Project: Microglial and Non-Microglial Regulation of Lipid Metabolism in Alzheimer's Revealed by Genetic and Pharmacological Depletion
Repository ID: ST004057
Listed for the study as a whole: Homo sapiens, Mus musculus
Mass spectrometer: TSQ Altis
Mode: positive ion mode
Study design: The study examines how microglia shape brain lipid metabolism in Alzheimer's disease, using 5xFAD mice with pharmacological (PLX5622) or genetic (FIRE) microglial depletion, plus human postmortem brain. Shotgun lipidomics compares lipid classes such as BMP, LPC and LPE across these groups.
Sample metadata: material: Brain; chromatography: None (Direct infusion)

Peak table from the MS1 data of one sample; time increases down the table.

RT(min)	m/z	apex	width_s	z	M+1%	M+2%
6.49	608.7	2.8e5	9	-	-	-
6.49	904.0	2.6e5	9	-	-	-
6.49	972.5	2.6e5	18	-	-	-
6.49	671.6	2.5e5	6	-	-	-
6.50	713.5	3.5e5	14	-	-	-
6.50	619.2	3.4e5	9	-	-	-
6.50	917.1	3.1e5	11	-	-	-
6.50	718.5	3.0e5	12	-	-	-
6.50	871.1	2.9e5	13	-	-	-
6.50	614.7	2.9e5	6	-	-	-
6.50	666.7	2.7e5	18	-	-	-
6.50	954.6	2.5e5	32	-	-	-
6.50	618.5	2.3e5	12	-	-	-
6.51	659.9	3.3e5	22	-	-	-
6.51	920.7	2.9e5	13	-	-	-
6.53	902.0	3.3e5	6	-	-	-
6.53	852.1	3.3e5	17	-	-	-
6.53	654.2	3.1e5	16	-	-	-
6.53	910.8	2.9e5	18	-	-	-
6.54	827.0	3.8e5	6	1	83	-
6.54	639.8	3.2e5	18	-	-	-
6.54	909.6	3.0e5	34	-	-	-
6.54	972.2	2.8e5	6	-	-	-
6.54	884.2	2.6e5	6	-	-	-
6.54	733.9	2.3e5	9	-	-	-
6.54	980.9	1.9e5	6	-	-	-
6.55	831.7	3.5e5	6	-	-	-
6.55	854.9	3.0e5	10	-	-	-
6.55	933.3	2.9e5	25	-	-	-
6.55	949.4	2.9e5	15	-	-	-
6.55	974.3	2.6e5	18	-	-	-
6.55	927.2	2.1e5	8	-	-	-
6.57	934.6	3.7e5	27	-	-	-
6.57	990.6	2.9e5	16	-	-	-
6.57	612.6	2.6e5	22	-	-	-
6.57	968.0	2.4e5	38	-	-	-
6.57	863.0	2.3e5	4	-	-	-
6.58	917.5	3.2e5	12	-	-	-
6.58	608.0	3.0e5	14	-	-	-
6.58	981.6	2.9e5	26	-	-	-
6.58	913.0	2.6e5	10	-	-	-
6.58	658.9	2.4e5	3	-	-	-
6.59	936.6	3.1e5	21	-	-	-
6.59	651.7	2.9e5	7	-	-	-
6.59	978.0	2.3e5	10	-	-	-
6.59	950.8	2.3e5	10	-	-	-
6.61	721.1	3.4e5	14	-	-	-
6.61	956.6	3.4e5	18	1	80	-
6.61	857.9	2.9e5	12	-	-	-
6.61	894.2	2.9e5	19	-	-	-
6.61	998.6	2.8e5	15	-	-	-
6.61	938.9	2.6e5	20	-	-	-
6.61	656.3	2.2e5	4	-	-	-
6.62	933.7	3.6e5	41	-	-	-
6.62	608.3	3.5e5	8	-	-	-
6.62	902.5	3.3e5	20	-	-	-
6.62	729.5	3.1e5	10	-	-	-
6.62	972.7	2.8e5	14	-	-	-
6.62	960.7	2.6e5	12	-	-	-
6.62	968.9	2.3e5	27	-	-	-
6.63	984.8	3.6e5	13	-	-	-
6.63	654.9	2.9e5	11	-	-	-
6.63	899.9	2.9e5	6	-	-	-
6.63	873.0	2.7e5	14	-	-	-
6.63	836.0	2.6e5	14	-	-	-
6.65	650.0	3.3e5	23	-	-	-
6.65	728.0	3.2e5	17	-	-	-
6.65	883.2	3.1e5	30	-	-	-
6.65	616.0	3.1e5	19	-	-	-
6.65	880.1	2.7e5	14	-	-	-
6.65	964.2	2.2e5	18	-	-	-
6.66	698.3	3.6e5	18	-	-	-
6.66	962.5	3.3e5	53	-	-	-
6.66	974.0	2.9e5	6	-	-	-
6.66	644.8	2.9e5	6	-	-	-
6.66	716.2	2.8e5	25	-	-	-
6.66	640.2	2.7e5	12	-	-	-
6.66	658.5	2.7e5	17	-	-	-
6.67	833.0	3.7e5	13	1	85	-
6.67	678.4	3.2e5	31	-	-	-
6.67	868.8	3.1e5	17	-	-	-
6.67	630.3	3.1e5	10	-	-	-
6.67	906.1	3.0e5	13	-	-	-
6.67	877.8	2.7e5	14	1	62	-
6.67	955.2	2.7e5	8	-	-	-
6.67	923.0	2.5e5	12	-	-	-
6.67	963.0	2.2e5	13	-	-	-
6.67	918.8	2.2e5	6	-	-	-
6.69	635.4	3.3e5	21	-	-	-
6.69	988.3	2.9e5	20	-	-	-
6.69	909.2	2.8e5	22	-	-	-
6.69	703.1	2.6e5	13	-	-	-
6.69	926.2	2.5e5	6	-	-	-
6.69	898.9	2.2e5	17	-	-	-
6.69	980.3	1.8e5	5	-	-	-
6.70	745.6	3.5e5	18	-	-	-
6.70	890.8	3.5e5	17	-	-	-
6.70	996.0	3.1e5	28	1	93	-
6.70	885.4	3.1e5	46	-	-	-
6.70	667.0	3.0e5	22	-	-	-
